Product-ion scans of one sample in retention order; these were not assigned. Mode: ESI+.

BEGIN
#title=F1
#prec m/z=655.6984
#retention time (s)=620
Mass, RA
117.0976, 7
175.1395, 6
233.1802, 5
409.2765, 5
417.2664, 5
424.2759, 6
438.2939, 6
446.2889, 7
447.2913, 6
460.3012, 8
463.2935, 5
467.3101, 11
475.3092, 6
496.3322, 6
525.3506, 7
533.3467, 5
612.4137, 6
621.4174, 5
652.1979, 11
652.6957, 8
652.9294, 5
655.6952, 100
END

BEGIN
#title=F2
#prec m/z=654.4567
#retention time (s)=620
Mass, RA
117.0951, 20
226.9569, 14
233.1796, 16
409.2646, 19
424.2722, 13
438.2910, 14
447.2967, 19
460.2984, 16
489.3262, 15
496.3300, 21
504.3286, 12
505.3208, 14
525.3484, 12
554.3673, 14
583.3944, 16
651.4462, 75
651.6967, 100
651.9496, 90
652.1954, 44
652.4484, 33
652.6967, 18
652.9272, 16
END

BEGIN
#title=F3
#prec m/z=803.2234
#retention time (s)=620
Mass, RA
117.0966, 9
186.1279, 5
233.1767, 6
380.2474, 5
389.2546, 7
409.2713, 9
438.2909, 11
438.7918, 6
447.2928, 8
467.3097, 11
467.8119, 6
496.3308, 12
496.8364, 6
525.3528, 8
525.8566, 7
554.3723, 9
563.3801, 5
583.3967, 5
679.4601, 6
737.5050, 7
795.5442, 10
803.2220, 100
END

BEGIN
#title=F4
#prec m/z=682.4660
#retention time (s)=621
Mass, RA
117.0961, 4
313.2009, 4
380.2486, 4
402.2611, 4
409.2669, 6
431.2805, 6
438.2917, 6
447.2966, 7
460.3028, 5
496.3299, 6
505.3351, 6
563.3817, 4
607.4041, 5
665.4430, 5
666.4565, 4
666.7122, 4
678.9560, 7
679.1974, 6
679.4601, 7
680.4631, 10
680.7175, 12
682.4665, 100
END

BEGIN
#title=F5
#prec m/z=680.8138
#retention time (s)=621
Mass, RA
117.0953, 14
175.1364, 11
431.2824, 14
447.2936, 14
491.3187, 10
496.3329, 11
505.3352, 11
563.3788, 13
607.4006, 11
621.4188, 11
666.4528, 12
677.4094, 25
677.4604, 65
677.7111, 100
677.7944, 19
677.9597, 77
678.1325, 13
678.2124, 47
678.4537, 45
678.7024, 33
678.9480, 31
679.1996, 18
END

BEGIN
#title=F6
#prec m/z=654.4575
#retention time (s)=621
Mass, RA
133.0928, 18
389.2551, 24
438.2917, 21
446.2920, 19
447.2948, 17
460.3021, 17
496.3318, 19
504.3221, 17
504.8346, 18
505.3315, 15
525.3472, 22
525.8522, 19
554.3719, 20
563.3784, 20
583.3975, 17
591.3935, 25
651.4471, 91
651.7007, 100
651.9459, 98
652.1987, 63
652.4423, 45
652.9346, 15
END

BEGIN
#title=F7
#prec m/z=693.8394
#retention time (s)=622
Mass, RA
117.0953, 41
157.1267, 21
175.1366, 21
389.2524, 23
395.2532, 30
409.2680, 27
419.2623, 28
424.2744, 26
438.2915, 27
447.2946, 31
453.2914, 32
467.3112, 23
482.3112, 20
496.3314, 20
505.3374, 32
563.3755, 22
593.3876, 21
621.4205, 29
651.4267, 26
679.4610, 26
691.9678, 58
692.2197, 100
END

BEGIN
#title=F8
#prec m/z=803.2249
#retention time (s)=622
Mass, RA
117.0957, 9
175.1370, 7
186.1281, 7
233.1769, 6
380.2490, 8
389.2517, 6
409.2718, 9
438.2896, 15
438.7932, 7
447.2933, 8
467.3110, 16
496.3315, 11
496.8352, 8
525.3535, 10
554.3747, 10
583.3959, 6
612.4133, 5
621.4184, 5
679.4627, 8
737.5030, 8
795.5461, 9
803.2244, 100
END

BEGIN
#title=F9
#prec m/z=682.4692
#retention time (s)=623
Mass, RA
117.0964, 6
175.1380, 4
375.2373, 3
380.2486, 4
389.2553, 4
402.2610, 4
409.2721, 4
431.2837, 4
438.2940, 4
447.2933, 7
460.3059, 4
489.3229, 3
496.3318, 3
505.3351, 4
563.3802, 4
607.4041, 5
621.4161, 4
678.9512, 3
679.4589, 6
680.4636, 6
680.7206, 8
682.4686, 100
END

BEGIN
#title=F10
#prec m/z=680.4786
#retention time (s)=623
Mass, RA
117.0962, 25
175.1391, 21
389.2535, 20
402.2627, 23
409.2694, 24
431.2819, 22
433.2789, 20
438.2885, 18
447.2946, 19
467.3138, 19
491.3206, 22
525.3535, 18
621.4201, 18
665.4449, 20
677.4590, 90
677.7117, 100
677.9600, 67
678.2117, 53
678.4525, 35
678.7071, 32
678.9509, 28
680.4705, 31
END

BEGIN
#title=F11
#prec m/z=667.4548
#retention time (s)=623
Mass, RA
87.0507, 4
117.0956, 7
175.1391, 5
226.9549, 5
351.2278, 4
380.2525, 6
389.2538, 6
409.2683, 9
438.2890, 6
438.7924, 4
447.2949, 10
467.3124, 10
496.3361, 6
505.3368, 7
525.3481, 4
554.8703, 4
563.3788, 6
621.4173, 6
648.1134, 6
648.4425, 4
648.7776, 4
667.4553, 100
END

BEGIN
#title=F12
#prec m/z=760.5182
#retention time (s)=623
Mass, RA
99.0868, 3
117.0972, 5
151.0903, 3
157.1261, 3
175.1373, 3
389.2524, 3
409.2697, 4
438.2864, 3
461.2941, 5
490.3085, 3
505.3317, 3
519.3332, 5
548.3582, 3
563.3756, 3
679.4591, 3
725.4706, 3
737.5064, 3
756.9957, 4
757.5058, 5
758.0125, 3
758.5104, 3
760.5171, 100
END

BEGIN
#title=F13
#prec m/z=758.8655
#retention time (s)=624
Mass, RA
99.0871, 46
117.0963, 73
133.0919, 36
157.1074, 33
157.1269, 34
175.1378, 44
380.2458, 34
409.2690, 45
438.2921, 45
439.2807, 35
447.2973, 47
461.2901, 39
467.3091, 39
519.3423, 34
548.3527, 36
577.3773, 50
679.4615, 44
737.5019, 55
755.5087, 34
755.8419, 49
756.4973, 100
757.0009, 61
END

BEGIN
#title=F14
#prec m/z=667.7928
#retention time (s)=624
Mass, RA
87.0502, 5
117.0960, 7
175.1377, 5
371.2439, 3
380.2487, 4
389.2536, 6
409.2703, 9
409.7738, 4
438.2905, 8
438.7914, 5
447.2953, 8
467.3122, 10
467.8146, 3
496.3330, 4
497.3285, 4
505.3424, 8
525.3535, 6
554.3751, 5
563.3757, 6
621.4224, 7
648.1087, 4
667.7930, 100
END

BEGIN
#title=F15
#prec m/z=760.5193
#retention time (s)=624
Mass, RA
99.0853, 3
117.0947, 4
157.1280, 3
175.1373, 3
233.1783, 4
389.2545, 4
432.2746, 3
447.2997, 4
461.2946, 4
467.3116, 4
490.3146, 4
505.3354, 3
548.3547, 3
549.3618, 3
563.3749, 3
621.4166, 3
679.4655, 4
737.5134, 3
757.5170, 4
758.0162, 5
758.5134, 3
760.5173, 100
END

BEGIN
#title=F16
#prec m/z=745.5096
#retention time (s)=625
Mass, RA
87.0500, 3
99.0862, 3
117.0970, 6
175.1384, 4
410.2620, 3
438.2893, 4
439.2832, 3
447.2982, 5
467.3116, 4
468.3018, 4
497.3251, 3
505.3349, 3
526.3424, 4
563.3786, 5
621.4194, 5
679.4628, 4
703.2305, 3
709.4695, 3
725.4911, 4
737.5032, 3
739.4915, 4
745.5093, 100
END

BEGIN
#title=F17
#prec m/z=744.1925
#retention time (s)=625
Mass, RA
117.0971, 73
133.0895, 40
157.1255, 60
175.1381, 82
233.1794, 48
389.2538, 45
433.2845, 45
447.2910, 50
505.3354, 56
526.3463, 54
555.3646, 48
563.3809, 45
679.4654, 50
681.4401, 63
725.2482, 54
725.4941, 55
725.9932, 50
737.5067, 43
740.4976, 81
740.8400, 78
741.1687, 100
741.5046, 73
END

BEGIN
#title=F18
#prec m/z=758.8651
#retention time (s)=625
Mass, RA
87.0494, 35
99.0850, 35
117.0961, 58
157.1276, 43
226.9547, 48
351.2272, 33
380.2516, 45
389.2529, 39
403.2521, 35
409.2710, 33
432.2735, 35
438.2925, 41
447.2961, 53
467.3102, 43
505.3373, 40
563.3795, 48
714.2415, 33
737.5007, 53
755.1678, 38
755.8445, 41
756.4966, 100
756.9935, 71
END

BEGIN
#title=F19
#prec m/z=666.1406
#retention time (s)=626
Mass, RA
87.0497, 51
117.0962, 75
175.1370, 61
313.2009, 42
380.2501, 73
389.2542, 80
409.2683, 84
409.7732, 43
438.2940, 67
438.7910, 44
447.2948, 98
467.3107, 97
467.8124, 48
496.3346, 56
496.8346, 41
505.3369, 100
525.3582, 53
563.3758, 90
621.4190, 73
662.7847, 46
663.1234, 50
663.4512, 56
END

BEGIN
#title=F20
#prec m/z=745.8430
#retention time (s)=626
Mass, RA
117.0961, 6
157.1277, 3
175.1356, 3
381.2391, 4
409.2725, 3
438.2906, 4
439.2802, 3
447.2971, 3
449.2755, 3
468.3044, 3
497.3270, 3
505.3320, 2
525.3564, 3
526.3489, 3
563.3755, 3
621.4210, 3
679.4626, 4
681.4443, 3
695.4569, 3
737.4980, 3
743.0107, 3
745.8416, 100
END

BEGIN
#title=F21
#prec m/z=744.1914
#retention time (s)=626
Mass, RA
99.0867, 70
117.0963, 100
157.1263, 44
175.1376, 67
233.1793, 43
389.2511, 52
409.2709, 55
410.2628, 50
438.2903, 42
447.2945, 72
449.2762, 45
497.3246, 42
505.3365, 45
525.3521, 41
526.3400, 46
563.3782, 45
679.4555, 48
725.4859, 46
737.5047, 43
740.4980, 55
740.8335, 58
741.4954, 50
END

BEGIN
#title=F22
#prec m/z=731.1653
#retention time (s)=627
Mass, RA
117.0956, 5
133.0903, 4
157.1270, 3
233.1801, 3
389.2536, 4
409.2696, 4
417.2693, 3
438.2873, 3
447.2936, 4
463.2877, 4
475.3106, 4
504.3252, 4
505.3351, 4
533.3527, 4
621.4187, 4
679.4627, 4
727.4728, 4
727.9830, 7
728.4772, 4
728.7463, 4
729.4971, 4
731.1657, 100
END

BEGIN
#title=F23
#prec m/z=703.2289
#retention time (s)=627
Mass, RA
175.1391, 8
186.1291, 7
226.9555, 16
233.1792, 7
313.2056, 7
409.2681, 10
496.3297, 7
505.3303, 7
525.8557, 7
541.3503, 7
621.4237, 7
682.1323, 52
682.4675, 35
682.8046, 27
683.1359, 15
699.4772, 8
699.9764, 15
700.4830, 7
700.8165, 10
701.1432, 7
701.4814, 10
703.2262, 100
END

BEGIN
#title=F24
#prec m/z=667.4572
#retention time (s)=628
Mass, RA
117.0963, 4
175.1378, 4
186.1277, 3
233.1785, 2
313.2022, 3
380.2505, 4
389.2538, 7
409.2716, 6
438.2896, 6
438.7911, 3
447.2965, 8
467.3120, 6
467.8119, 3
496.3334, 5
496.8315, 2
505.3347, 8
525.3517, 4
554.3707, 3
563.3759, 6
621.4188, 7
622.4246, 2
667.4575, 100
END

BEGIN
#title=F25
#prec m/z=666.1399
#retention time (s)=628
Mass, RA
117.0962, 56
175.1376, 47
233.1780, 30
313.1997, 37
351.2297, 34
380.2480, 48
389.2535, 64
409.2697, 60
409.7706, 35
438.2923, 88
438.7936, 31
447.2941, 100
467.3124, 67
467.8150, 42
496.3318, 63
505.3339, 79
525.3529, 35
525.8539, 30
554.3729, 37
563.3784, 72
621.4196, 77
622.4231, 36
END

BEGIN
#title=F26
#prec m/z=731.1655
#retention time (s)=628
Mass, RA
117.0969, 4
157.1278, 3
388.2496, 3
389.2548, 4
417.2671, 3
438.2921, 4
446.2887, 3
447.2935, 4
467.3127, 3
475.3145, 3
475.8118, 3
504.3282, 4
505.3348, 3
533.3452, 3
563.3832, 3
621.4205, 5
679.4615, 3
727.9788, 5
728.4858, 4
728.9904, 5
729.4979, 3
731.1658, 100
END

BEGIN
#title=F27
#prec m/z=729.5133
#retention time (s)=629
Mass, RA
117.0967, 68
157.1262, 45
175.1370, 57
389.2566, 43
405.2450, 39
409.2677, 40
417.2663, 38
438.2907, 45
446.2887, 55
447.2961, 59
463.2885, 39
504.3314, 48
505.3371, 50
563.3748, 52
621.4186, 53
679.4618, 40
725.9943, 41
726.1671, 40
726.4902, 95
726.8299, 40
727.4714, 100
727.9830, 92
END

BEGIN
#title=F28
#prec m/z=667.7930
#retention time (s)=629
Mass, RA
117.0965, 4
175.1375, 3
186.1287, 2
313.2023, 3
331.2120, 2
351.2293, 3
380.2495, 4
389.2537, 5
409.2711, 6
409.7730, 3
438.2918, 7
438.7952, 3
447.2948, 7
467.3121, 5
467.8164, 3
496.3322, 4
505.3356, 6
525.3543, 4
554.3729, 2
563.3806, 5
621.4214, 6
667.7930, 100
END

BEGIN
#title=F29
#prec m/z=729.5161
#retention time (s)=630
Mass, RA
99.0863, 62
117.0955, 70
157.1277, 51
175.1371, 67
233.1794, 41
389.2541, 54
405.2509, 49
409.2736, 63
417.2708, 49
438.2881, 53
447.2953, 84
467.3130, 45
475.3106, 62
504.3313, 62
505.3368, 64
533.3494, 63
563.3804, 58
695.4596, 51
725.9974, 50
726.4907, 73
727.4753, 95
727.9832, 100
END

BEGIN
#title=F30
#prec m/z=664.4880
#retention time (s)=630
Mass, RA
117.0964, 62
175.1376, 38
186.1298, 40
233.1793, 35
313.2023, 40
351.2309, 38
380.2510, 73
389.2548, 94
409.2716, 92
409.7729, 35
438.2919, 92
438.7921, 45
447.2968, 100
467.3116, 82
467.8153, 33
496.3313, 85
505.3371, 96
525.3562, 51
525.8571, 36
554.3773, 30
563.3794, 87
621.4190, 76
END

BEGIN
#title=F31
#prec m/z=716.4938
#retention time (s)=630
Mass, RA
117.0964, 5
175.1380, 4
380.2465, 4
424.2781, 4
438.2909, 6
438.7893, 4
447.2918, 5
453.2971, 7
482.3192, 4
496.3311, 4
505.3333, 4
511.3326, 4
540.3571, 4
563.3749, 5
621.4197, 4
679.4589, 4
713.9870, 16
714.2348, 28
714.4848, 26
714.7351, 14
714.9810, 7
716.4920, 100
END

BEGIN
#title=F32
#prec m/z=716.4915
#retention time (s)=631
Mass, RA
117.0982, 3
175.1386, 3
389.2511, 3
395.2557, 3
409.2698, 4
424.2780, 4
438.2927, 4
447.2981, 5
453.2992, 4
467.3120, 4
477.3080, 3
482.3193, 4
496.3276, 3
505.3383, 4
511.3344, 4
563.3777, 4
621.4185, 3
713.9879, 14
714.2352, 17
714.4849, 16
714.7399, 11
716.4926, 100
END

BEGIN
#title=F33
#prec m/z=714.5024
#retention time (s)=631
Mass, RA
117.0960, 89
175.1378, 63
380.2514, 78
389.2542, 56
395.2524, 66
409.2691, 63
419.2623, 54
438.2946, 100
438.7916, 52
447.2938, 78
453.2968, 60
477.3072, 62
482.3213, 67
482.8221, 52
496.3321, 51
505.3357, 68
540.3625, 55
563.3749, 55
621.4207, 96
679.4596, 67
709.4755, 56
711.8234, 53
END

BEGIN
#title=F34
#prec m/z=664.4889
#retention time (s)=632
Mass, RA
117.0971, 51
175.1368, 41
313.1996, 38
322.2076, 26
331.2139, 28
380.2496, 64
389.2558, 74
409.2737, 67
409.7719, 29
438.2924, 70
438.7907, 41
447.2960, 100
467.3132, 66
467.8153, 32
496.3347, 55
496.8363, 30
505.3392, 76
506.3413, 28
525.3557, 37
554.3782, 30
563.3808, 67
621.4198, 74
END

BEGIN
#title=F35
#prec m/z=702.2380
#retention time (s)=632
Mass, RA
117.0970, 55
175.1348, 32
186.1297, 29
226.9556, 79
389.2541, 33
402.2617, 33
429.2845, 29
431.2856, 40
438.2887, 34
460.3040, 27
467.3155, 27
505.3417, 36
525.3594, 29
547.3640, 32
554.3740, 56
554.8769, 27
682.1315, 77
682.4628, 100
682.8070, 48
698.9608, 64
699.4678, 58
699.9646, 31
END

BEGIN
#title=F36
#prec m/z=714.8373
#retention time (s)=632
Mass, RA
117.0953, 100
175.1364, 62
380.2474, 74
389.2511, 56
395.2540, 54
419.2634, 49
438.2938, 63
447.2956, 95
453.2937, 68
460.3005, 48
467.3118, 52
477.3058, 49
482.3160, 68
505.3358, 73
511.3358, 51
535.3434, 59
540.3593, 54
563.3745, 68
593.3920, 49
621.4185, 81
679.4606, 90
709.4706, 58
END

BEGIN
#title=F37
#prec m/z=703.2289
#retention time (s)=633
Mass, RA
99.0859, 7
117.0966, 8
157.1266, 5
175.1373, 7
226.9546, 12
389.2532, 6
409.2682, 6
438.2886, 5
447.2943, 13
460.3006, 5
467.3104, 7
496.3308, 6
505.3343, 9
518.3510, 5
525.3561, 5
682.1356, 10
682.4622, 9
699.9706, 5
700.8098, 11
701.1379, 8
701.4799, 100
703.2279, 60
END

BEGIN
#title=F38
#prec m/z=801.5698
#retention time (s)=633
Mass, RA
117.0972, 80
175.1362, 87
186.1288, 50
380.2497, 67
409.2699, 93
438.2885, 75
438.7945, 63
447.2905, 68
467.3121, 85
467.8119, 70
496.3311, 92
496.8363, 54
525.3568, 100
554.3780, 60
563.3817, 53
612.4151, 52
621.4158, 71
679.4583, 50
737.5044, 73
779.5243, 53
795.5473, 90
796.5454, 51
END

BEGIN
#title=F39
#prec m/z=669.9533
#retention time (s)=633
Mass, RA
666.4543, 2
666.7067, 4
666.9520, 4
667.1104, 2
667.2046, 2
667.4564, 90
667.7920, 100
668.1260, 63
END

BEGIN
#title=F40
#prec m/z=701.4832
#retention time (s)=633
Mass, RA
117.0961, 9
157.1261, 8
226.9557, 10
402.2658, 8
409.2699, 7
431.2814, 8
438.2903, 10
438.7900, 7
447.2921, 13
460.3054, 8
467.3083, 9
489.3246, 6
496.3310, 8
563.3719, 8
621.4174, 7
679.4534, 7
682.4639, 15
698.4525, 16
698.9659, 12
699.2292, 11
699.4706, 12
701.4813, 100
END

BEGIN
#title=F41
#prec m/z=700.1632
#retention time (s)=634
Mass, RA
117.0953, 65
157.1275, 31
175.1366, 46
226.9539, 100
233.1787, 41
373.2405, 35
389.2526, 35
438.2908, 34
447.2939, 52
467.3131, 63
489.3231, 35
491.3265, 38
496.3315, 40
505.3412, 35
563.3784, 46
607.4045, 38
679.4637, 37
681.2099, 38
696.8062, 36
697.1500, 44
697.4781, 43
698.4538, 99
END

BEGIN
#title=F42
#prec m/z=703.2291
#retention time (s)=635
Mass, RA
117.0970, 4
175.1366, 4
226.9547, 5
233.1781, 4
373.2415, 3
380.2535, 3
389.2553, 3
409.2704, 5
431.2791, 4
438.2896, 4
447.2933, 3
460.3053, 4
467.3108, 5
489.3216, 5
496.3304, 4
525.3569, 4
554.3763, 3
621.4219, 4
679.4607, 4
701.1381, 4
701.4803, 100
703.2258, 31
END

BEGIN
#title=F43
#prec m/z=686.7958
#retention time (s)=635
Mass, RA
87.0498, 13
117.0975, 13
175.1372, 7
233.1764, 7
389.2511, 8
409.2688, 7
438.2919, 11
447.2971, 10
467.3116, 11
496.3366, 8
505.3384, 8
525.3520, 9
563.3751, 8
621.4165, 6
667.4548, 28
667.7893, 29
668.1298, 19
668.4542, 8
671.2004, 8
683.1395, 15
683.4765, 10
686.8000, 100
END

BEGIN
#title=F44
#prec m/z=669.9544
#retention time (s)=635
Mass, RA
666.4504, 3
666.7035, 4
666.9543, 3
667.2056, 3
667.4576, 83
667.7919, 100
668.1259, 60
669.9460, 3
END

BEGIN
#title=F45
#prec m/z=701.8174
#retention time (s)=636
Mass, RA
117.0960, 6
226.9558, 6
389.2546, 6
402.2629, 4
409.2730, 5
433.2805, 4
438.2910, 6
447.2969, 4
460.3053, 7
467.3104, 4
489.3230, 5
491.3193, 4
496.3311, 4
505.3407, 4
518.3461, 6
563.3790, 4
621.4224, 5
679.4589, 4
698.4605, 4
698.9606, 5
699.4718, 5
701.8160, 100
END

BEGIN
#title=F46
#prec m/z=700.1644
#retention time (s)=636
Mass, RA
117.0956, 57
226.9566, 48
373.2448, 42
375.2426, 36
380.2462, 35
389.2553, 41
402.2597, 42
409.2719, 49
431.2871, 41
433.2798, 48
438.2925, 52
447.2956, 64
460.3045, 55
467.3119, 41
491.3151, 50
496.3352, 46
505.3324, 47
525.3556, 43
665.4465, 37
679.4637, 58
680.9614, 40
698.4556, 100
END

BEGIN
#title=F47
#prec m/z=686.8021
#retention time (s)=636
Mass, RA
87.0494, 7
117.0966, 6
175.1367, 4
313.2032, 4
380.2473, 6
389.2576, 5
409.2710, 11
438.2932, 8
447.2929, 9
467.3112, 7
496.3340, 6
505.3423, 7
525.3535, 7
554.3729, 6
563.3785, 6
621.4243, 7
667.4559, 13
667.7936, 8
668.1345, 6
670.9496, 5
679.4611, 6
686.8038, 100
END

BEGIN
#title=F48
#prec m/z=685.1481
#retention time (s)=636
Mass, RA
87.0501, 13
117.0964, 18
175.1382, 18
389.2516, 17
447.2943, 20
467.3153, 13
496.3347, 15
505.3385, 15
554.3760, 16
621.4197, 17
667.4610, 15
667.7904, 14
679.4614, 21
681.4694, 26
681.7159, 44
681.9601, 38
682.1340, 74
682.2086, 44
682.4659, 100
682.7092, 26
682.8018, 72
683.1352, 28
END

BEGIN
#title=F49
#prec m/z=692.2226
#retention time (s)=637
Mass, RA
117.0965, 11
175.1386, 9
226.9571, 10
409.2711, 11
438.2910, 9
447.2958, 9
460.3057, 7
467.8120, 8
490.3232, 7
496.3321, 10
505.3356, 7
519.3344, 8
525.3512, 7
554.3742, 9
612.4164, 7
667.4542, 31
667.7972, 34
668.1315, 24
668.4614, 10
688.7309, 8
689.4612, 10
692.2213, 100
END

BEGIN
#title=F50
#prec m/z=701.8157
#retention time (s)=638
Mass, RA
117.0971, 5
226.9541, 4
373.2422, 3
380.2498, 3
389.2527, 4
402.2606, 3
409.2697, 4
431.2825, 4
433.2795, 3
438.2887, 5
447.2953, 5
460.2992, 4
467.3094, 3
489.3239, 4
496.3328, 3
505.3328, 4
621.4169, 3
679.4593, 4
698.4517, 3
698.9523, 3
699.4730, 3
701.8150, 100
END

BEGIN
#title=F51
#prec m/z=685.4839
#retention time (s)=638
Mass, RA
87.0497, 23
117.0966, 30
175.1373, 34
380.2502, 20
389.2524, 32
409.2700, 35
438.2916, 32
447.2967, 27
467.3105, 33
505.3340, 29
525.3548, 20
563.3809, 22
621.4189, 25
667.4478, 19
679.4620, 37
681.9587, 40
682.1323, 43
682.2039, 50
682.4616, 100
682.7109, 22
682.7966, 48
683.1366, 19
END

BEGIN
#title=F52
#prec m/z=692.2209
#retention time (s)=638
Mass, RA
99.0853, 9
117.0958, 12
175.1373, 11
380.2530, 9
389.2519, 10
402.2561, 9
409.2726, 11
438.2908, 14
467.3116, 9
489.3174, 8
496.3308, 11
505.3357, 9
525.3515, 9
554.3729, 10
612.4153, 10
641.4350, 8
667.4558, 28
667.7889, 23
668.1264, 11
668.4593, 8
688.7265, 9
692.2197, 100
END

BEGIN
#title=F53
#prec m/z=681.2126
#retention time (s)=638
Mass, RA
87.0505, 22
117.0962, 36
175.1380, 19
186.1293, 15
371.2443, 16
380.2476, 23
389.2507, 34
409.2711, 25
438.2910, 34
438.7943, 15
447.2974, 38
467.3120, 32
467.8152, 16
496.3320, 30
496.8393, 18
505.3334, 24
525.3523, 23
563.3782, 15
621.4189, 22
677.7132, 17
679.4623, 33
681.2142, 100
END

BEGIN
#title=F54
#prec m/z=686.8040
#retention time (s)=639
Mass, RA
117.0957, 6
175.1381, 5
313.2029, 4
351.2318, 3
371.2433, 3
380.2482, 5
389.2539, 6
409.2710, 8
409.7716, 3
438.2921, 8
447.2945, 7
467.3115, 7
467.8160, 4
496.3356, 6
496.8346, 3
505.3365, 7
525.3579, 6
554.3782, 3
563.3774, 7
621.4196, 7
679.4615, 7
686.8044, 100
END

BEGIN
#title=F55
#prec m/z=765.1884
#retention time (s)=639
Mass, RA
99.0858, 4
117.0963, 7
157.1105, 3
157.1260, 3
175.1382, 4
186.1299, 3
226.9556, 5
233.1793, 5
391.2328, 4
410.2651, 4
439.2855, 4
447.2979, 3
467.3137, 3
496.3340, 3
497.3256, 5
526.3417, 3
621.4185, 4
679.4583, 5
761.7587, 4
762.0110, 4
762.5198, 4
765.1901, 100
END

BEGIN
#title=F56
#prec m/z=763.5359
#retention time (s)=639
Mass, RA
117.0958, 59
157.1266, 33
175.1376, 55
186.1299, 35
226.9533, 51
233.1791, 37
381.2389, 37
389.2493, 44
409.2695, 33
439.2778, 46
447.2968, 44
467.3094, 39
468.3016, 44
497.3224, 39
505.3352, 53
679.4606, 44
737.5005, 48
760.1785, 66
760.5105, 67
761.5206, 67
761.7666, 100
762.0139, 62
END

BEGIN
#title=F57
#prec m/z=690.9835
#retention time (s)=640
Mass, RA
117.0962, 3
389.2516, 2
409.2710, 2
438.2907, 4
447.2954, 3
489.3266, 3
496.3306, 3
505.3311, 2
525.3562, 2
667.4541, 4
667.7957, 3
668.1304, 3
687.1423, 17
687.4740, 100
687.8076, 58
687.9645, 4
688.1410, 20
688.2240, 6
688.4760, 13
688.7235, 5
688.8182, 2
689.4474, 3
END

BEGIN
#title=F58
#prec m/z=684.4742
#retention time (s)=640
Mass, RA
117.0962, 27
175.1381, 25
380.2487, 28
389.2534, 30
409.2695, 33
409.7704, 18
438.2907, 31
447.2949, 37
467.3128, 29
496.3298, 29
496.8316, 19
505.3349, 28
563.3763, 22
621.4177, 29
679.4619, 30
680.9637, 46
681.2153, 100
681.4628, 80
681.7156, 44
681.9627, 39
682.2101, 18
682.4581, 30
END

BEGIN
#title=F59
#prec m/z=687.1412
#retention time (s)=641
Mass, RA
117.0963, 5
175.1380, 4
351.2293, 3
371.2446, 3
380.2495, 4
389.2553, 5
409.2698, 8
438.2911, 8
438.7938, 4
447.2961, 7
467.3134, 7
467.8156, 4
496.3328, 5
505.3355, 5
525.3547, 4
554.3766, 3
563.3783, 5
621.4203, 5
679.4647, 7
680.4672, 3
685.4540, 4
687.1408, 100
END

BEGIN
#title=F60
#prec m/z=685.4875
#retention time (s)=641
Mass, RA
87.0498, 39
117.0966, 63
175.1380, 53
233.1807, 45
380.2520, 43
389.2534, 60
409.2688, 64
409.7696, 37
438.2932, 69
447.2954, 99
467.3113, 60
467.8125, 47
496.3354, 55
505.3377, 65
525.3531, 40
525.8606, 35
563.3782, 59
621.4214, 75
679.4623, 100
680.4676, 44
681.9618, 47
682.4612, 41
END

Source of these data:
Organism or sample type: Mus musculus
MS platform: impact
This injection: extract: 50% methanol; health: Chagas disease (infected); latitude and longitude as deposited: 32.84 N, 117.26 W; infection phase: post; material: feces; method: LC-MS C18 positive ESI, maXis Impact; time: day 14 post-infection; treatment: Trypanosoma cruzi infection (CL+Luc)
MassIVE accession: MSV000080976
